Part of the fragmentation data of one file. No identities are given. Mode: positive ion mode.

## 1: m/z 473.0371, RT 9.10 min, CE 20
353.0374 999
335.0268 817
296.0228 385
262.9901 259
371.0484 229
244.9799 135
295.0244 125
393.0507 56
226.9702 50
232.9857 45
375.9802 44
297.0216 42
284.9909 40

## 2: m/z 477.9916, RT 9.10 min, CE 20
454.9758 999
472.9861 586
375.0187 439
308.0447 430
436.9654 268
266.9615 236
290.0333 206
302.0525 199
393.0296 153
357.0082 142
302.1387 96
248.9507 61
302.1016 57
284.9717 47
436.9987 42

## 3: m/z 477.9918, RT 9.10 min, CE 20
472.9863 999
454.9753 480
393.0298 301
375.0189 219
284.9713 147
308.0444 99
436.9654 85
266.9617 78
391.0147 76

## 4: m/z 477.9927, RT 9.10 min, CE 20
454.9765 999
472.9868 537
436.9659 387
375.0196 378
302.1375 207
266.9613 199
357.0098 176
393.0294 101
302.1031 67
302.0500 63
308.0457 52
391.0135 47
177.0550 44
290.0196 41
284.9729 41

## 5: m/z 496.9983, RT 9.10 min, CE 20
296.0223 999
454.9765 894
472.9872 522
436.9652 291
83.0218 266
375.0189 172
375.9792 138
496.9973 77
287.1007 60
295.0251 60
393.0297 60
326.9936 60
468.9934 59
266.9622 55
470.2627 54
225.2328 50
285.9311 50
368.2909 48
357.0110 47
293.7667 47
467.8709 45
455.9794 43

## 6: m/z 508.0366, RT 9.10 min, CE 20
276.0305 999
294.0412 183
338.0317 175
320.9838 82
275.0327 60
320.0215 48
302.9731 46

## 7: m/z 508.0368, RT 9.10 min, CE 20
276.0306 999
338.0315 284
294.0417 176
302.9736 149
320.9847 120
166.0723 89
332.1138 62
337.0320 49
232.9864 49
332.1513 48
288.0470 48
320.0223 46
199.8061 46
320.9026 44
140.1078 44
179.0701 44
84.0486 44
152.1121 43

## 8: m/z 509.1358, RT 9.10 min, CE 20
509.1360 999
321.1223 625
344.0433 185
388.0331 123
277.0286 85
232.9860 82
333.0960 67
321.0602 48
321.0390 48
133.9858 46
121.9484 40
260.8094 38
347.7686 38
374.7620 38
169.0586 38
302.9731 37
243.9160 35
360.9146 34
124.8737 27

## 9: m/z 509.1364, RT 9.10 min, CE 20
509.1364 999
321.1221 556
232.9860 41
339.0298 41
277.0302 32
333.0958 32
72.1036 32
368.3483 28
451.2453 28
101.0387 27
276.0306 27
158.0373 25
219.8218 22
240.7913 22

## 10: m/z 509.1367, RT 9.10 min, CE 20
509.1363 999
321.1224 583
277.0291 101
232.9852 85
388.0306 49
339.0291 43
276.0309 41
344.0417 40
333.0933 39
449.0404 37
295.0406 37
56.9535 34
450.0209 34
491.1939 33
353.7479 33
468.0273 32
474.4283 32
165.1159 31
255.0849 30
230.0469 28
153.8270 28
330.8409 24

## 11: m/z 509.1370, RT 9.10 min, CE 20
509.1367 999
321.1221 671
277.0297 119
339.0306 63
333.0952 48
306.1457 45
178.2274 40
276.0298 37
232.9863 33
373.7044 30
334.0191 29
175.1960 28
279.9928 28
175.1331 28
434.6756 28

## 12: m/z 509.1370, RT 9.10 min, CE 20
509.1370 999
321.1223 541
277.0286 58
232.9861 50
178.2144 35
333.0958 27
339.0278 26
425.2527 25
84.9792 25
396.4728 25
63.0425 24
382.1505 24
389.8130 24
504.9245 24
70.0816 24
102.0806 23
458.7656 22
338.0202 22
117.0851 22

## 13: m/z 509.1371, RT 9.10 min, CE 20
509.1368 999
321.1224 616
178.2264 103
277.0293 69
333.0943 66
232.9860 53
344.0433 50
388.0329 42
364.2752 36
348.7020 31
449.0419 31
468.0370 28
298.0221 27
347.8968 27
351.2588 27
225.1689 27
143.8535 26

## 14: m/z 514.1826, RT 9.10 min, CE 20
514.1830 999
305.1571 90
305.7979 35
341.9925 33
423.0050 33
486.2660 33
120.8781 32
391.8441 32
221.0346 31
242.9260 30
182.7885 27
214.9695 19
51.9461 18
396.8370 18
68.8977 17

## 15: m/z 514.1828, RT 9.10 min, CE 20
514.1830 999
305.1583 96
194.1321 62
370.9601 59
170.9785 58
362.3331 57
108.1387 55
245.9223 54
59.9606 54
471.0219 53
504.5963 53
226.1230 52
346.7027 51
156.8407 51
385.9306 51
376.4450 50
140.8998 47
62.9227 33

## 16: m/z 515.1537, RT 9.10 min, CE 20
305.1572 999
178.2271 58
403.0009 45
435.0201 40

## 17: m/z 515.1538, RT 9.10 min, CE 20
305.1573 999

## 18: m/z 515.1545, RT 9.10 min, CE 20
305.1578 999

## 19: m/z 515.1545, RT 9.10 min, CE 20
305.1577 999

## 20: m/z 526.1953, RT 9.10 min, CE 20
182.1180 999
526.1920 644
447.0624 77
151.0397 66
350.1596 61
281.7706 49
219.7466 49
232.2081 49
484.8164 49
461.2273 48
91.0714 48
388.7942 45
239.1818 44
165.0909 43
125.9330 40

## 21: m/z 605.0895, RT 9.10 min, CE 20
395.0950 999
417.0752 134
232.9859 115
219.0625 102
429.1447 51

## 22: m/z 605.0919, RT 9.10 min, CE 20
395.0952 999
417.0773 148
219.0632 132
232.9862 124
173.0787 41

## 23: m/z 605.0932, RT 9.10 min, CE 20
395.0957 999
417.0771 165
232.9857 91
219.0632 90
395.0655 42

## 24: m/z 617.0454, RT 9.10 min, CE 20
429.0326 999
271.0112 588
361.0583 430
313.0220 353
254.0081 252
341.0169 209
325.0214 184
441.0151 148
447.0428 108
371.0274 106
367.0327 83
359.0573 70
399.0223 57
353.0167 57
253.0013 57
401.0382 53
311.0219 52
281.0064 51
122.0269 49
343.0312 48
327.0012 42
331.0315 42

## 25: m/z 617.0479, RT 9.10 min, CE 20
429.0327 999
271.0112 621
313.0220 412
361.0585 402
325.0217 299
254.0085 286
341.0168 205
441.0140 188
371.0273 119
447.0429 103
327.0009 103
401.0370 82
178.2270 72
281.0063 71
253.0014 67
411.0210 60
349.0219 58
383.0255 56
122.0269 53
399.0211 53
250.9694 52
359.0580 52

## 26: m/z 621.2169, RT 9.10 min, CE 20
217.1048 999
445.0254 57
463.0351 51
284.9728 44

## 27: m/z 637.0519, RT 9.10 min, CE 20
450.0211 999
353.0373 431
335.0266 385
468.0311 362
432.0095 304
432.9947 189
232.9861 159
414.9848 94
371.0490 72
575.2346 60
436.0135 58
162.0385 58
114.9092 57
63.9424 57
141.0915 56
75.9168 56
262.8897 50
154.9484 41

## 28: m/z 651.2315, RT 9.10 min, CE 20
530.2132 999
232.9854 184
383.0182 140
209.1284 129
354.1808 122
330.1485 66
429.0880 61
165.0900 57
418.2085 56
593.4547 54
479.4832 54
286.9595 52
490.9256 49

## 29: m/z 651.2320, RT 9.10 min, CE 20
530.2134 999
209.1287 196
354.1811 107
232.9855 103
383.0182 78
178.2278 77
330.1483 41

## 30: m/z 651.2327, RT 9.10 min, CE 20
530.2136 999
232.9854 201
209.1284 149
354.1822 120
383.0168 72
245.9631 59
271.1978 53
84.9906 50
479.4683 49
148.1257 49
73.8982 48
350.9331 48
521.6827 48
347.2661 47
436.6847 45

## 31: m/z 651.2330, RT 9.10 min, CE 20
530.2137 999
209.1287 165
232.9857 139
354.1821 130
192.1018 45
322.0927 45

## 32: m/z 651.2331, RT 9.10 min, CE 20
530.2126 999
209.1284 149
354.1801 134
232.9851 87
322.0917 51
148.1117 47

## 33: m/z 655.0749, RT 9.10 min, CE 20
423.0347 999
405.0246 888
441.0453 527
467.0610 473
136.0620 417
290.9928 416
335.0184 415
322.0241 351
268.1039 316
430.0800 302
232.9854 219
377.9964 198
405.0598 142
510.0392 131
340.0342 126
347.0186 120
505.0229 119
333.0034 96
291.0294 96
199.0381 92
485.0729 87
278.9945 73

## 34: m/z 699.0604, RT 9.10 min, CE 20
511.0460 999
529.0558 269
285.0846 139
232.9854 130
431.0897 127
504.2823 50

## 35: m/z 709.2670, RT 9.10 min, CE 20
261.1310 999
232.9861 132

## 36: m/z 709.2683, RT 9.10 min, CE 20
261.1314 999
424.3560 45
159.9703 45
266.8795 44
564.6591 44
232.9871 43
408.3249 43
502.7627 43
159.8406 43
118.8517 41

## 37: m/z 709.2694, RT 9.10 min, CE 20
261.1310 999
232.9852 125

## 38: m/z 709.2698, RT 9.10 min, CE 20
261.1316 999
232.9856 66
178.2319 51
304.8446 47
446.9120 46
287.0145 45
467.0955 45
104.9150 44
380.7908 44
260.3175 44
520.5214 43
420.3201 42

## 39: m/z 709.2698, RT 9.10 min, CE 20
261.1316 999
232.9856 91
247.8736 46
669.2104 43
451.3059 40
508.0863 40
412.1166 40
79.9981 40

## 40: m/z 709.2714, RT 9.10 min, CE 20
261.1315 999
232.9861 47
365.9941 45
536.2847 41
522.7243 41
277.9945 41
144.1745 40
59.9834 40

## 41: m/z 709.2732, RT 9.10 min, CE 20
261.1309 999
232.9856 147
628.7469 48
409.9607 41
233.1958 41
635.6236 40

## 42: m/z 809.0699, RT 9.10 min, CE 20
445.0240 999
621.0555 649
463.0353 616
442.9926 287
424.9824 264
284.9719 233
362.9823 183
232.9855 121
266.9612 118
433.0417 105
302.9832 80
621.1080 67
395.0952 60
419.3336 59
285.0844 58
305.0635 57
564.6770 55
54.9774 55
380.9926 54
206.9979 53
565.9783 53
475.1538 52

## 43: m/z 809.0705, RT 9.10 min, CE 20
445.0247 999
463.0352 742
621.0569 470
232.9860 261
424.9826 226
362.9824 220
284.9724 215
442.9946 185
266.9623 94
148.9566 67
371.0882 63
570.5538 63
284.7394 63
451.7630 61
285.0848 59
639.2574 58
630.9266 57
144.1175 57
644.6199 56
795.6795 55
367.7692 54
216.0866 53

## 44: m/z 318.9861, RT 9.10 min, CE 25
239.0293 999
226.9746 85
273.2216 81
296.0629 74
221.0187 64
149.0137 63
137.0598 58
195.0392 53
295.9970 52
138.0631 46
85.0284 46
277.9866 42
277.0500 41

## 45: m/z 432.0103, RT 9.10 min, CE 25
262.9903 999
244.9797 511
281.0005 301
335.0262 287
353.0373 281
160.0283 65
408.9571 53
256.0672 52
142.0175 49
199.0275 47
371.0473 45

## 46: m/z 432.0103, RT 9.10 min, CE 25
262.9903 999
244.9799 457
281.0009 278
353.0380 262
335.0267 219
256.0357 68
255.0318 67
408.9581 66
371.0479 59
256.0901 59
199.0282 58
274.0460 56
160.0285 55
147.0446 50
351.9601 43
279.9902 41
263.3260 40
174.0086 40

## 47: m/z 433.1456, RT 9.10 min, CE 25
61.0398 999
137.0599 272
179.0705 196
211.0035 59
311.0547 49

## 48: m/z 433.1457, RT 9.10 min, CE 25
61.0398 999
137.0599 295
179.0704 208
263.0805 64
211.0040 59
131.0468 42

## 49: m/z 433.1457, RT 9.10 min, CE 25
61.0398 999
137.0598 248
179.0705 211
131.0465 67
262.9899 57
98.9840 56
211.0029 55
245.0696 52
263.0801 51

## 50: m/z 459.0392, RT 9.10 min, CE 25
252.0543 999
253.0585 82
271.0727 59
283.1144 55
158.9959 51
183.9912 50

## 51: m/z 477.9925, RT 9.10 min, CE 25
454.9764 999
472.9866 515
266.9615 488
375.0200 378
436.9649 270
357.0081 249
284.9718 137
393.0299 112
177.0550 107
248.9513 102
308.0450 67
302.1020 67
290.0347 61
175.8847 54
302.1379 47
144.0852 47
239.1174 46
177.8556 45
433.9134 45
59.9258 45
74.0499 45
207.7772 45

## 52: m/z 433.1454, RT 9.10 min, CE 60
61.0398 999
137.0597 562
178.2259 94
56.9648 51
181.0174 46
98.9840 45

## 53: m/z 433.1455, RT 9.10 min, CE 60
61.0398 999
137.0598 647
56.9647 80
98.9840 75
181.0169 62
199.0278 60
133.0172 56
84.9596 54
85.0283 44
194.9952 41

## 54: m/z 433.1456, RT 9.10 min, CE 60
61.0398 999
137.0598 665
178.2260 107
70.0650 57
199.0270 46
181.0172 45
56.9647 45

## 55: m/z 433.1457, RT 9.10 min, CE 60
61.0398 999
137.0599 565
56.9648 47

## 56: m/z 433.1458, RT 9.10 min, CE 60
61.0398 999
137.0599 551

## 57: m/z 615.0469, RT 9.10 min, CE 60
225.0210 999
196.9896 906
137.0598 487
269.0109 322
215.0003 200
207.0106 164
251.0003 115
223.0051 107
144.9585 87
207.9820 80
132.9583 75
208.9895 68
194.9737 65
128.9635 54
263.0004 46
272.9853 44
235.9770 43

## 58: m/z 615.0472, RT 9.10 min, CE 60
196.9897 999
225.0210 975
137.0599 487
269.0109 303
207.0102 249
215.0004 228
251.0006 132
132.9583 97
207.9820 90
178.2265 77
223.0050 73
128.9637 69
208.9896 68
272.9842 56
144.9585 55
161.0598 55
194.9744 52
220.9893 52
235.0052 52
211.9772 51
160.9531 44
146.9738 43

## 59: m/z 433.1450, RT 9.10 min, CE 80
61.0398 999
137.0597 658
56.9650 165
184.0040 108
122.0360 79
91.0544 55
98.9842 49
397.9564 47
95.0125 45
105.0698 45
70.0651 44
328.3879 44
81.0334 43
94.0412 42
76.0225 41
183.0331 40

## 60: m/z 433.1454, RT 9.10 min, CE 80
61.0398 999
137.0598 641
56.9649 188
122.0361 115
178.2284 83
91.0541 64
98.9842 62
116.9662 44
200.9661 43
81.9541 42
183.0331 41

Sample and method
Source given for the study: Homo sapiens
Title: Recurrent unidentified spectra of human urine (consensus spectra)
